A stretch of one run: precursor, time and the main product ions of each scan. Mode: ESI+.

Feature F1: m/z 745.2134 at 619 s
745.214,100; 743.521,5; 743.318,3; 743.116,2; 741.534,1; 729.772,2;
729.523,3; 729.272,4; 729.022,2; 679.490,1; 525.379,1; 496.352,1;
467.331,1; 438.308,1

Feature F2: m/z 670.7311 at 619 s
670.731,100; 668.463,2; 668.150,2; 667.875,2; 667.662,4; 667.473,7;
667.267,3; 667.224,2; 667.061,2; 661.274,2; 658.468,2; 525.371,2;
467.332,2; 409.287,2

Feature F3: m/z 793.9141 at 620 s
793.915,100; 792.057,2; 791.806,3; 791.560,3; 777.049,2; 776.802,3;
774.047,3; 773.802,6; 773.551,10; 773.299,9; 773.051,4; 745.551,3;
745.213,4; 744.881,2

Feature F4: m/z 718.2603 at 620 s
718.264,100; 716.705,12; 716.506,4; 715.765,6; 715.517,13; 715.262,23;
715.011,32; 714.760,27; 714.511,12; 704.253,5; 704.006,10; 703.752,13;
703.500,7; 681.989,4

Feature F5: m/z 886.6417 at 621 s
886.643,100; 884.626,2; 883.967,2; 883.861,2; 883.628,5; 883.364,2;
883.291,2; 883.122,3; 882.955,2; 882.639,2; 868.866,2; 868.610,2;
868.367,2; 868.112,2

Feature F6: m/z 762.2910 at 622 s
762.292,58; 760.729,6; 760.559,36; 760.224,72; 759.890,100; 759.555,81;
759.210,3; 759.038,3; 758.781,3; 745.547,5; 745.214,11; 744.879,13;
729.522,3; 729.273,3

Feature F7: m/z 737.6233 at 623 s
737.623,100; 735.518,1; 735.312,1; 735.113,2; 734.911,2; 734.713,4;
734.513,4; 734.311,2; 725.703,1; 719.013,1; 718.766,2; 718.516,3;
718.261,3; 718.013,2

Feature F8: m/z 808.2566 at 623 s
808.255,100; 806.570,19; 806.320,21; 806.067,12; 805.565,6; 805.362,3;
805.160,4; 804.954,5; 795.567,4; 788.560,3; 788.313,7; 788.060,10;
787.810,8; 787.558,4

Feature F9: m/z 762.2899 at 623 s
762.292,80; 760.727,6; 760.558,35; 760.224,73; 759.890,100; 759.556,80;
759.210,4; 758.541,4; 745.547,6; 745.212,13; 744.880,15; 729.524,3;
729.271,3; 467.330,2

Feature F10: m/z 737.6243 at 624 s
737.625,100; 735.524,1; 735.320,1; 735.117,1; 734.917,1; 734.716,2;
734.514,2; 734.314,1; 719.017,1; 718.765,1; 718.515,2; 718.267,2;
718.014,1; 467.332,1

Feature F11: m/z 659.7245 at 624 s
659.724,100; 657.962,1; 657.802,1; 657.574,1; 657.484,3; 656.974,1;
656.721,1; 656.467,2; 656.229,2; 525.365,1; 483.328,1; 467.326,1;
438.310,1; 409.287,1

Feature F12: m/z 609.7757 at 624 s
609.777,100; 607.930,1; 590.758,1; 590.423,1; 590.097,1; 563.410,1;
505.360,1; 496.354,1; 447.315,1; 438.314,1; 389.270,1; 313.212,1;
226.962,1

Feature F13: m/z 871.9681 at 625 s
871.968,100; 869.620,3; 869.363,4; 869.290,2; 869.119,7; 868.952,2;
868.867,10; 868.617,15; 868.362,11; 868.289,2; 868.112,5; 857.602,2;
854.107,2; 853.849,2

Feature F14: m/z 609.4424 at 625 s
609.443,100; 563.400,1; 505.361,1; 467.331,1; 447.317,1; 389.269,1;
380.265,1

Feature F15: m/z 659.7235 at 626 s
659.726,100; 658.147,1; 658.007,2; 657.499,2; 657.463,1; 656.731,1;
656.469,3; 656.219,1; 583.415,1; 519.357,1; 447.315,1; 438.311,2;
133.093,1

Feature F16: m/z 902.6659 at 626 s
902.667,100; 901.135,3; 900.986,19; 900.653,2; 900.322,1; 795.577,1;
737.535,1; 679.487,1; 621.444,1; 563.400,1; 505.361,1; 447.312,1;
157.131,1; 117.098,1

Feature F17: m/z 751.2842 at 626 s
751.285,100; 749.538,5; 748.528,3; 748.031,3; 747.782,3; 740.277,3;
740.028,4; 734.914,5; 734.714,6; 734.512,5; 734.310,3; 718.264,4;
554.400,3; 496.353,3

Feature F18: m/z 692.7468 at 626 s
692.746,100; 691.085,7; 690.891,10; 690.680,10; 690.488,15; 690.286,6;
689.737,4; 689.487,6; 689.239,5; 679.482,4; 659.722,4; 525.374,4;
438.308,4; 409.285,4

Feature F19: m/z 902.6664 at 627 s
902.667,100; 901.137,2; 900.986,10; 900.652,1; 900.319,1; 795.578,1;
737.532,1; 679.489,1; 621.448,1; 563.400,1; 505.359,1; 447.314,1;
157.130,1; 117.098,1

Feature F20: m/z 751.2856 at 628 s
751.285,100; 749.536,6; 749.035,3; 748.028,3; 747.777,4; 747.534,3;
740.029,3; 734.913,5; 734.715,5; 734.509,5; 718.519,3; 718.265,5;
467.332,3; 117.097,3

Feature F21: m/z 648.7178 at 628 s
648.718,100; 647.145,2; 646.820,2; 646.008,1; 645.719,2; 645.459,3;
645.200,2; 609.772,2; 525.378,1; 496.354,2; 431.295,2; 338.127,2;
337.121,11

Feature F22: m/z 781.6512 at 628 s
781.652,67; 779.908,42; 779.573,72; 779.239,100; 778.905,82; 778.745,6;
778.558,13; 777.807,6; 766.046,6; 765.793,6; 762.794,10; 762.543,16;
762.292,17; 762.045,11

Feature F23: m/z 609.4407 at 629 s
609.442,100; 447.317,1; 389.269,1

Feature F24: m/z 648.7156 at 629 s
648.718,100; 646.650,1; 646.491,2; 645.955,2; 645.712,2; 645.452,2;
645.216,2; 613.439,1; 497.349,1; 496.356,2; 490.342,1; 338.125,2;
337.123,11

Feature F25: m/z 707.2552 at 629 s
707.256,100; 705.692,7; 705.501,12; 705.298,8; 705.090,6; 704.748,4;
704.508,7; 704.255,12; 704.000,22; 703.753,16; 703.505,8; 692.998,4;
692.750,7; 692.492,5

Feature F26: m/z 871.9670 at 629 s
871.967,100; 870.294,2; 869.618,3; 869.366,4; 869.116,7; 868.950,2;
868.864,12; 868.615,22; 868.364,15; 868.114,7; 857.607,3; 857.355,2;
853.852,2; 853.609,2

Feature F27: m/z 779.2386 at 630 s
779.238,100; 777.555,26; 777.305,44; 777.053,68; 776.803,72; 776.553,47;
766.045,5; 765.795,6; 765.543,4; 763.046,5; 762.793,8; 762.542,13;
762.293,14; 762.040,9

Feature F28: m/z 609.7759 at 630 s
609.776,100; 505.355,1; 447.316,1

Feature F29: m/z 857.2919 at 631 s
857.291,100; 855.618,2; 854.947,2; 854.853,2; 854.605,5; 854.352,5;
854.277,2; 854.104,7; 853.946,2; 853.853,6; 853.605,5; 843.093,2;
842.846,1; 820.833,1

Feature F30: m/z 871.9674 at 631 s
871.968,100; 869.622,4; 869.366,4; 869.114,8; 868.865,13; 868.616,22;
868.365,18; 868.114,6; 857.861,2; 857.605,3; 857.353,3; 857.108,2;
853.857,2; 853.614,2

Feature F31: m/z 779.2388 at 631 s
779.239,100; 777.557,24; 777.304,41; 777.053,63; 776.804,71; 776.552,47;
766.045,4; 765.801,6; 765.545,4; 763.043,3; 762.794,8; 762.546,11;
762.294,10; 762.041,7

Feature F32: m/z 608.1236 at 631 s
605.536,50; 563.404,99; 525.374,38; 505.358,80; 467.331,40; 448.318,38;
447.317,100; 438.310,45; 409.286,45; 389.270,77; 351.247,41; 331.227,37;
313.216,47

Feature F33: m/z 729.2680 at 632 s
729.270,100; 727.536,6; 726.518,7; 726.305,8; 726.201,9; 726.108,12;
725.903,14; 725.875,12; 725.710,12; 725.519,9; 717.299,3; 717.100,4;
716.902,5; 283.278,12

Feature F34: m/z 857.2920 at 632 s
857.290,100; 855.625,2; 854.859,2; 854.602,5; 854.351,5; 854.275,2;
854.104,7; 853.945,2; 853.854,8; 853.606,5; 843.095,2; 842.849,2;
820.832,1; 157.131,1

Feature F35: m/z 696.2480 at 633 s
696.250,100; 694.600,7; 693.992,4; 693.742,6; 693.595,13; 693.496,14;
693.249,21; 692.997,32; 692.744,29; 692.495,8; 682.244,5; 681.988,7;
681.741,8; 681.486,8

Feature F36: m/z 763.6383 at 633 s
763.640,100; 762.041,31; 761.798,3; 761.536,3; 761.130,3; 760.554,4;
760.224,7; 759.889,6; 751.534,3; 751.287,5; 751.039,3; 745.548,6;
745.214,9; 744.879,8

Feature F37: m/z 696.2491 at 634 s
696.249,100; 694.598,14; 694.173,3; 693.741,3; 693.596,32; 693.496,11;
693.246,16; 692.993,28; 692.746,25; 692.497,6; 682.228,4; 681.988,7;
681.740,7; 681.487,5

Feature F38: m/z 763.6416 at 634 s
763.640,100; 762.041,27; 761.535,3; 761.327,3; 761.133,3; 760.557,4;
760.223,5; 759.888,5; 751.537,3; 751.286,5; 751.035,3; 745.549,4;
745.214,7; 744.878,7

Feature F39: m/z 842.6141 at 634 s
842.613,100; 840.596,4; 840.382,2; 839.597,4; 839.341,3; 839.264,3;
839.088,2; 838.933,2; 838.609,2; 824.329,2; 794.247,2; 793.912,2;
705.651,4; 704.646,8

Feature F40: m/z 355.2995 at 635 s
355.299,100; 226.962,6; 158.974,5; 90.982,14

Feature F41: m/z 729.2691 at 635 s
729.270,100; 727.540,7; 726.524,5; 726.307,6; 726.198,8; 726.109,10;
726.007,4; 725.902,11; 725.708,10; 725.522,7; 717.305,3; 717.099,4;
716.900,4; 283.278,12

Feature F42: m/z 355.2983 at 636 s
355.299,100; 217.093,5; 158.973,7; 80.952,7

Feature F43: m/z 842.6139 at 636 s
842.614,100; 840.589,3; 839.933,2; 839.600,5; 839.335,3; 839.270,2;
839.096,2; 838.843,2; 838.597,2; 824.584,2; 810.071,2; 793.918,2;
705.653,3; 704.648,7

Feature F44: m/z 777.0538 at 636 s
777.052,100; 775.234,7; 774.898,11; 774.560,20; 774.231,17; 774.051,18;
773.800,35; 773.550,47; 773.299,42; 762.791,9; 762.539,13; 762.291,12;
762.040,10; 705.649,8

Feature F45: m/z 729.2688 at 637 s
729.268,100; 727.530,6; 726.521,5; 726.303,5; 726.196,6; 726.108,10;
726.008,4; 725.903,11; 725.707,10; 725.517,7; 717.299,3; 717.099,5;
716.899,5; 283.277,6

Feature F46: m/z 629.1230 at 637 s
629.122,100; 627.457,3; 627.202,3; 626.951,6; 626.702,8; 626.529,2;
626.452,8; 626.236,2; 626.188,1; 626.039,1; 610.104,2; 609.776,3;
609.437,5; 317.187,2

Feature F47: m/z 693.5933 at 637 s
693.593,100; 691.997,1; 691.829,1; 691.590,1; 691.492,1; 691.277,1;
691.084,2; 690.885,4; 690.682,6; 690.482,6; 690.278,2; 681.473,1;
679.275,1; 678.870,1

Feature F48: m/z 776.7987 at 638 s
776.801,100; 774.894,10; 774.560,18; 774.294,8; 774.226,14; 774.050,11;
773.799,23; 773.548,44; 773.297,32; 773.045,19; 762.541,11; 762.289,12;
740.275,7; 705.650,7

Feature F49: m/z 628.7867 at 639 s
628.787,100; 627.201,2; 626.950,3; 626.698,4; 626.529,1; 626.448,4;
626.244,1; 626.041,1; 625.845,1; 625.522,1; 609.771,1; 609.445,1;
438.304,1; 317.187,1

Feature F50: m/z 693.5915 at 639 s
693.593,100; 691.992,1; 691.588,1; 691.490,1; 691.084,1; 690.880,2;
690.683,3; 690.481,3; 690.283,1; 681.477,1; 678.874,1; 463.374,1

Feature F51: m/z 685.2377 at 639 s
685.239,100; 682.483,16; 682.239,25; 682.079,12; 681.987,30; 681.878,17;
681.734,38; 681.676,14; 681.479,11; 670.980,7; 670.729,10; 670.480,9;
664.652,6; 283.276,9

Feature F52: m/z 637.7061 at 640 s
637.708,100; 635.521,4; 635.445,4; 635.239,5; 635.047,7; 634.849,5;
634.788,3; 634.697,2; 634.649,2; 634.441,3; 634.208,5; 505.354,3;
226.961,10; 158.974,4

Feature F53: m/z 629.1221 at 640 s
629.122,100; 627.452,1; 627.203,1; 626.950,2; 626.700,3; 626.447,2;
563.398,1; 505.360,1; 447.310,1; 438.311,1; 389.268,1

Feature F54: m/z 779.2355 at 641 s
779.236,100; 777.552,16; 777.301,25; 777.051,39; 776.800,45; 776.549,29;
776.301,2; 766.544,2; 766.292,3; 766.043,6; 765.794,6; 765.543,5;
762.539,3; 762.287,3

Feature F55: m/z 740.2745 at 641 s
740.276,100; 738.622,31; 738.531,5; 737.622,58; 737.521,9; 736.519,4;
729.022,5; 725.907,4; 725.702,3; 707.501,4; 707.256,4; 525.372,3;
467.329,3; 438.306,5

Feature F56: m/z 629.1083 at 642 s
629.109,100; 627.190,1; 626.937,2; 626.688,2; 626.436,1; 621.433,1;
563.392,1; 505.350,1; 447.303,1; 389.259,1

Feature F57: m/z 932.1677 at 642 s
932.167,100; 930.655,3; 930.310,1; 929.981,1; 929.638,1; 906.637,1;
906.300,1; 905.965,1; 905.638,1; 737.518,1; 679.480,1; 563.391,1;
505.347,1; 447.301,1

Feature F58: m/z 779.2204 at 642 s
779.220,100; 777.538,15; 777.285,25; 777.035,39; 776.784,41; 776.534,28;
776.285,2; 766.281,4; 766.029,6; 765.779,5; 765.529,4; 762.522,2;
762.274,3; 762.021,2

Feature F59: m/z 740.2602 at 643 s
740.260,100; 738.609,15; 737.606,34; 737.510,10; 737.299,4; 737.005,4;
736.753,4; 729.255,4; 729.001,4; 725.691,4; 707.491,4; 707.243,5;
467.319,4; 409.277,4

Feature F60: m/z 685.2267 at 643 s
685.226,100; 682.474,10; 682.234,9; 682.064,12; 681.975,13; 681.863,17;
681.721,13; 681.664,14; 681.463,6; 670.712,5; 670.461,5; 670.254,5;
670.053,5; 283.271,4

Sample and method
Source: Homo sapiens
MS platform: impact
Preparation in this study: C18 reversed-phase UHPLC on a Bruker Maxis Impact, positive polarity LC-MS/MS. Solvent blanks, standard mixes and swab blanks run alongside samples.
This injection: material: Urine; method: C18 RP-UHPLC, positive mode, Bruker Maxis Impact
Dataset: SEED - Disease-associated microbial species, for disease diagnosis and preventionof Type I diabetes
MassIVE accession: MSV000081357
